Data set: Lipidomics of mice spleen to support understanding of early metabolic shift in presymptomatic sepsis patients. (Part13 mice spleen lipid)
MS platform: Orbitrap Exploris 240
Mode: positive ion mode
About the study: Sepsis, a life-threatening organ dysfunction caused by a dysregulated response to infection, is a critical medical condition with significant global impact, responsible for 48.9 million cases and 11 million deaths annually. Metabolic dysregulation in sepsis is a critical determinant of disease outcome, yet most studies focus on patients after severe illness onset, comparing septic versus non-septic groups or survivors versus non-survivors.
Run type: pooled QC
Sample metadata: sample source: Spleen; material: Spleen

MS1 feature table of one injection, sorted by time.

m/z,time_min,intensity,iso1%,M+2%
282.905,10.74,2.9e5,-,-
744.591,10.76,6.0e5,44,-
350.893,10.77,2.3e5,-,-
862.252,10.89,3.4e5,-,-
834.220,10.91,1.5e6,83,66
634.541,10.91,1.3e6,46,13
775.604,10.91,7.8e5,-,-
766.536,10.92,5.8e5,50,-
662.572,10.92,4.7e5,49,16
863.252,10.92,2.4e5,85,-
639.496,10.93,1.2e6,44,10
742.573,10.93,6.7e5,45,-
350.254,10.93,1.7e5,-,-
774.601,10.95,1.6e6,-,-
655.470,10.95,1.1e6,44,16
676.590,10.95,2.2e5,48,-
836.617,10.96,8.1e5,54,-
828.508,10.96,1.8e5,48,-
371.240,10.97,3.6e5,19,-
835.602,10.97,1.8e5,-,-
794.607,11.00,7.6e5,60,-
834.599,11.00,3.0e5,-,-
790.508,11.00,2.5e5,37,-
775.544,11.01,3.5e5,-,-
771.571,11.01,2.6e5,41,-
878.246,11.02,1.9e5,79,-
796.525,11.03,1.8e5,-,-
774.542,11.04,7.6e5,-,-
798.542,11.04,4.5e5,46,-
784.561,11.06,2.3e5,53,-
768.589,11.08,1.1e6,50,-
830.559,11.11,1.8e5,-,-
670.188,11.12,5.8e5,67,56
968.205,11.12,3.0e5,91,83
774.252,11.13,3.4e5,78,56
1102.265,11.15,3.6e5,-,-
782.569,11.15,2.5e5,-,-
802.575,11.15,1.9e5,64,41
1044.204,11.18,9.7e5,101,-
1047.203,11.18,5.3e5,-,-
1072.234,11.19,2.3e5,97,98
1046.203,11.21,8.8e5,-,-
1100.267,11.21,3.6e5,96,-
1048.201,11.21,3.0e5,-,-
1103.266,11.21,2.5e5,52,-
838.632,11.22,1.4e6,54,-
800.617,11.22,3.2e5,54,17
806.570,11.22,1.8e5,-,-
824.616,11.24,9.4e5,51,-
840.638,11.28,2.5e5,-,-
778.572,11.30,1.4e6,51,-
863.252,11.42,3.6e5,83,43
855.150,11.42,2.9e5,76,65
676.529,11.42,1.7e5,46,-
712.289,11.43,4.8e5,62,43
862.252,11.46,4.6e5,-,-
772.622,11.55,1.7e6,49,13
754.575,11.55,1.1e6,48,13
864.648,11.58,3.2e5,55,18
984.237,11.59,2.9e5,94,-
776.254,11.60,1.7e5,-,-
822.638,11.63,6.6e5,55,14
774.253,11.65,3.1e5,69,-
708.512,11.68,1.5e6,50,10
766.612,11.68,2.5e5,-,-
782.568,11.68,2.1e5,-,-
762.601,11.69,3.2e5,55,13
800.616,11.70,6.7e5,49,15
702.544,11.71,1.9e6,45,10
1100.267,11.73,2.3e5,94,95
722.529,11.74,6.3e5,50,38
701.408,11.74,1.8e5,-,-
794.569,11.76,1.1e6,50,17
1048.202,11.78,2.3e5,50,19
780.590,11.79,5.9e5,51,-
1044.204,11.80,6.7e5,102,-
796.524,11.91,2.7e5,49,15
774.541,11.95,8.9e5,46,14
858.494,11.95,2.3e5,52,-
825.649,11.96,1.8e5,51,-
790.508,11.97,2.8e5,-,-
812.617,11.99,2.2e5,55,-
785.653,12.03,1.2e6,50,-
728.559,12.05,3.8e5,50,-
864.648,12.05,3.0e5,60,19
788.269,12.05,2.0e5,-,-
705.562,12.07,1.8e5,-,-
772.621,12.08,1.3e6,48,16
848.654,12.08,3.1e5,56,18
984.237,12.10,1.4e6,97,92
704.559,12.10,3.9e5,-,-
782.570,12.11,4.3e5,55,-
1040.299,12.11,2.6e5,86,90
1026.280,12.11,2.1e5,93,-
1012.268,12.12,6.4e5,85,75
987.236,12.14,7.6e5,57,26
800.556,12.15,2.1e5,43,-
784.582,12.17,5.9e5,37,-
908.239,12.17,5.7e5,89,75
1045.204,12.22,7.5e5,94,59
1100.266,12.22,2.9e5,-,-
1101.266,12.23,3.5e5,92,62
1044.204,12.26,7.0e5,-,-
740.265,12.27,3.7e5,62,47
610.221,12.30,3.9e5,52,36
1134.254,12.32,1.8e5,104,-
811.601,12.35,2.0e5,-,-
589.480,12.50,1.7e5,43,-
728.559,12.51,9.6e5,44,18
734.606,12.51,1.9e5,53,-
668.263,12.52,4.1e5,57,43
754.575,12.53,1.7e6,49,14
920.330,12.53,1.3e6,82,73
895.620,12.53,2.1e5,51,-
425.311,12.53,1.7e5,52,-
833.651,12.54,6.3e5,50,-
634.541,12.54,4.7e5,40,-
639.496,12.54,4.2e5,40,-
810.599,12.56,5.3e5,-,-
935.324,12.56,4.1e5,50,28
934.327,12.56,3.7e5,-,-
933.324,12.56,3.4e5,-,-
1046.202,12.56,3.3e5,51,34
655.470,12.56,3.2e5,-,-
948.361,12.57,6.5e5,86,76
1100.266,12.57,2.5e5,100,95
1044.204,12.59,3.1e5,94,-
811.606,12.59,1.8e5,-,-
1103.266,12.60,1.9e5,-,-
785.653,12.61,8.3e5,54,17
780.591,12.64,4.6e5,48,15
964.301,12.65,5.2e5,89,87
1006.168,12.74,1.9e5,-,-
1040.299,12.78,1.3e6,97,95
989.240,12.78,3.6e5,40,-
741.195,12.79,3.7e5,67,56
1027.284,12.79,2.7e5,99,58
819.280,12.80,3.1e5,76,40
799.595,12.80,2.0e5,-,-
660.553,12.81,3.1e5,-,-
718.295,12.82,4.3e5,36,15
818.565,12.82,3.8e5,54,-
610.541,12.82,2.1e5,-,-
615.495,12.82,1.9e5,36,-
818.279,12.83,4.1e5,-,-
734.569,12.86,2.6e5,-,-
488.301,12.86,1.7e5,-,-
864.648,12.93,8.8e5,55,-
588.533,12.93,4.3e5,44,10
639.640,12.94,3.4e5,43,13
566.551,12.95,8.9e5,43,9
548.540,12.95,5.0e5,47,10
838.633,13.00,6.9e5,54,-
1027.284,13.04,5.0e5,82,47
1006.167,13.04,3.2e5,95,57
1012.268,13.05,8.7e5,96,98
1005.167,13.05,3.2e5,-,-
730.575,13.05,3.0e5,62,-
989.188,13.05,2.2e5,-,-
1026.283,13.06,4.6e5,-,-
990.187,13.06,2.3e5,94,82
967.211,13.06,2.0e5,94,103
785.653,13.07,2.3e5,-,-
798.637,13.07,2.0e5,50,-
720.555,13.08,3.5e5,48,-
1072.235,13.08,2.4e5,107,92
908.238,13.10,4.6e5,90,83
510.525,13.10,2.2e5,-,-
616.464,13.12,1.8e5,-,-
652.588,13.13,5.8e5,49,-
1137.253,13.13,3.5e5,-,-
1190.316,13.13,3.3e5,-,-
1192.316,13.13,3.1e5,-,-
575.503,13.13,2.2e5,-,-
782.574,13.13,2.0e5,-,-
313.274,13.13,1.9e5,-,-
514.396,13.13,1.8e5,-,-
1208.003,13.13,1.8e5,79,-
651.145,13.14,4.0e5,58,59
639.576,13.14,3.4e5,36,-
834.258,13.14,2.8e5,-,-
780.586,13.14,2.8e5,-,-
795.183,13.14,2.7e5,-,-
835.260,13.14,2.5e5,84,-
452.395,13.14,2.4e5,-,-
614.483,13.14,2.3e5,-,-
1312.250,13.14,2.2e5,-,-
846.632,13.14,2.1e5,-,-
758.227,13.15,1.6e6,-,-
802.285,13.15,4.3e5,-,-
778.914,13.15,3.2e5,220,-
799.590,13.15,2.5e5,-,-
905.658,13.15,2.4e5,-,-
720.875,13.15,2.3e5,-,-
759.227,13.16,1.3e6,-,-
778.575,13.16,1.1e6,-,-
789.578,13.16,7.5e5,-,-
468.389,13.16,4.7e5,-,-
760.226,13.17,1.3e6,19,-
847.618,13.17,1.0e6,-,-
746.605,13.17,4.6e5,-,-
1039.267,13.18,1.8e6,-,-
1135.254,13.18,1.2e6,102,-
778.618,13.18,1.2e6,58,-
816.222,13.18,1.2e6,-,-
803.590,13.18,8.0e5,-,-
776.572,13.18,7.8e5,61,-
863.633,13.18,7.7e5,-,-
834.614,13.18,7.5e5,-,-
891.664,13.18,6.5e5,-,-
753.557,13.18,6.2e5,-,-
811.103,13.18,6.1e5,96,-
268.081,13.18,5.8e5,-,-
526.432,13.18,5.2e5,-,-
790.705,13.18,4.9e5,-,-
371.241,13.18,4.8e5,-,-
1093.237,13.19,1.8e6,85,75
756.634,13.19,1.7e6,43,-
355.070,13.19,1.4e6,-,-
1099.321,13.19,1.4e6,-,-
803.715,13.19,1.4e6,-,-
783.575,13.19,1.3e6,35,-
359.028,13.19,1.3e6,-,-
769.066,13.19,1.3e6,-,-
750.555,13.19,1.2e6,-,-
809.092,13.19,1.2e6,-,-
1037.272,13.19,1.0e6,-,-
299.062,13.19,9.9e5,-,-
762.561,13.19,9.6e5,64,-
268.978,13.19,9.3e5,-,-
1134.253,13.19,9.2e5,-,-
786.578,13.19,8.3e5,-,-
781.449,13.19,7.9e5,-,-
781.823,13.19,7.3e5,-,-
745.550,13.19,7.3e5,-,-
849.624,13.19,7.3e5,-,-
790.831,13.19,7.2e5,-,-
783.326,13.19,7.0e5,85,-
801.420,13.19,6.9e5,-,-
803.340,13.19,6.4e5,-,-
760.554,13.19,6.1e5,-,-
570.457,13.19,5.9e5,-,-
813.096,13.19,5.6e5,121,-
798.261,13.19,5.6e5,121,-
727.543,13.19,4.9e5,-,-
665.460,13.19,4.8e5,-,-
1138.248,13.19,4.7e5,-,-
203.086,13.20,1.9e6,-,-
790.581,13.20,1.5e6,-,-
1038.271,13.20,1.5e6,-,-
754.574,13.20,1.2e6,-,-
740.550,13.20,1.2e6,50,-
792.584,13.20,1.2e6,-,-
792.333,13.20,1.1e6,-,-
765.313,13.20,1.1e6,-,-
1027.284,13.20,1.1e6,93,-
810.719,13.20,1.0e6,-,-
798.086,13.20,9.7e5,70,-
781.698,13.20,9.3e5,-,-
770.943,13.20,9.2e5,-,-
716.526,13.20,9.1e5,-,-
827.605,13.20,9.1e5,-,-
892.663,13.20,8.7e5,-,-
814.472,13.20,7.7e5,-,-
752.559,13.20,6.8e5,-,-
268.581,13.20,6.2e5,-,-
825.356,13.20,6.2e5,-,-
512.416,13.20,5.8e5,-,-
371.101,13.20,5.3e5,-,-
840.119,13.20,5.0e5,-,-
740.219,13.20,4.9e5,-,-
774.900,13.20,4.3e5,-,-
584.474,13.20,3.9e5,-,-
556.441,13.20,3.6e5,-,-
968.211,13.21,1.9e6,66,47
967.210,13.21,1.9e6,-,-
768.552,13.21,1.4e6,61,-
792.457,13.21,1.3e6,-,-
890.661,13.21,1.3e6,-,-
818.101,13.21,1.3e6,-,-
592.566,13.21,1.0e6,-,-
812.720,13.21,1.0e6,-,-
836.616,13.21,9.6e5,-,-
844.616,13.21,7.9e5,-,-
815.596,13.21,6.5e5,135,-
834.483,13.21,6.3e5,-,-
710.520,13.21,3.8e5,-,-
850.669,13.23,1.2e6,-,-
876.303,13.23,9.5e5,-,-
779.576,13.23,9.1e5,-,-
801.588,13.23,9.1e5,-,-
756.058,13.23,8.4e5,58,-
1059.257,13.23,8.3e5,84,57
810.598,13.23,7.9e5,-,-
743.546,13.23,7.0e5,-,-
799.839,13.23,6.9e5,-,-
438.379,13.23,5.0e5,-,-
800.088,13.23,4.8e5,-,-
740.876,13.23,4.6e5,-,-
779.700,13.23,4.4e5,-,-
496.421,13.23,3.5e5,-,-
664.588,13.24,1.8e6,58,-
624.236,13.24,1.6e6,65,42
678.603,13.24,1.4e6,68,-
819.603,13.24,7.3e5,-,-
774.070,13.24,7.1e5,140,-
878.304,13.24,6.1e5,-,-
785.329,13.24,5.7e5,-,-
761.559,13.24,5.7e5,-,-
794.084,13.24,5.0e5,145,-
761.438,13.24,4.4e5,-,-
801.841,13.24,3.8e5,-,-
759.564,13.25,8.1e5,-,-
808.593,13.25,7.7e5,-,-
819.978,13.25,7.2e5,-,-
789.080,13.25,6.1e5,-,-
919.674,13.25,5.5e5,-,-
814.224,13.25,5.4e5,-,-
737.214,13.25,5.0e5,-,-
759.894,13.25,4.9e5,-,-
799.715,13.25,4.6e5,-,-
701.524,13.25,3.4e5,-,-
452.395,13.25,3.1e5,-,-
618.583,13.26,1.0e6,-,-
766.572,13.26,9.4e5,-,-
640.563,13.26,6.8e5,-,-
832.612,13.26,6.3e5,-,-
783.453,13.26,6.2e5,-,-
843.497,13.26,5.7e5,-,-
368.425,13.26,5.3e5,-,-
1337.867,13.26,5.3e5,79,-
821.727,13.26,5.0e5,-,-
803.215,13.26,4.4e5,-,-
806.969,13.26,4.2e5,-,-
756.898,13.26,3.8e5,-,-
797.964,13.27,5.5e5,-,-
696.651,13.27,5.3e5,-,-
1125.833,13.27,5.2e5,-,-
916.086,13.27,5.0e5,-,-
836.241,13.27,4.3e5,-,-
817.851,13.27,4.0e5,-,-
848.748,13.27,3.6e5,-,-
777.688,13.27,3.2e5,-,-
980.725,13.27,2.5e5,-,-
797.588,13.28,7.7e5,-,-
836.114,13.28,6.7e5,-,-
835.990,13.28,6.1e5,-,-
801.713,13.28,5.5e5,-,-
756.446,13.28,4.9e5,-,-
894.659,13.28,4.9e5,-,-
915.678,13.28,4.4e5,-,-
927.688,13.28,4.4e5,-,-
837.991,13.28,4.2e5,-,-
834.364,13.28,4.1e5,-,-
881.650,13.28,3.9e5,-,-
803.093,13.28,3.6e5,-,-
758.114,13.28,3.6e5,-,-
752.304,13.28,3.3e5,-,-
772.902,13.28,2.7e5,-,-
774.251,13.29,1.3e6,72,79
822.602,13.29,9.7e5,82,-
799.594,13.29,8.2e5,-,-
796.087,13.29,6.6e5,-,-
792.139,13.29,5.9e5,-,-
837.867,13.29,5.6e5,-,-
748.548,13.29,5.4e5,-,-
779.243,13.29,5.4e5,-,-
785.690,13.29,5.4e5,-,-
774.460,13.29,5.2e5,-,-
765.065,13.29,5.0e5,-,-
776.016,13.29,5.0e5,-,-
852.624,13.29,4.8e5,-,-
746.607,13.29,4.3e5,-,-
732.543,13.29,4.3e5,-,-
1154.853,13.29,4.3e5,-,-
756.669,13.29,3.9e5,-,-
856.129,13.29,3.9e5,-,-
844.646,13.29,3.9e5,-,-
797.839,13.29,3.8e5,-,-
865.136,13.29,3.6e5,-,-
817.722,13.29,3.5e5,-,-
830.860,13.29,3.4e5,-,-
793.916,13.29,3.3e5,-,-
823.226,13.29,3.3e5,-,-
792.086,13.29,3.2e5,-,-
858.001,13.29,3.1e5,-,-
845.371,13.29,2.8e5,-,-
776.617,13.30,9.6e5,47,-
793.583,13.30,6.1e5,-,-
787.245,13.30,6.0e5,-,-
806.848,13.30,5.6e5,-,-
803.469,13.30,5.6e5,-,-
805.095,13.30,5.5e5,-,-
797.713,13.30,5.3e5,-,-
1169.365,13.30,5.2e5,-,-
771.123,13.30,5.2e5,-,-
828.859,13.30,5.1e5,-,-
850.748,13.30,4.9e5,-,-
843.244,13.30,4.9e5,-,-
839.743,13.30,4.8e5,-,-
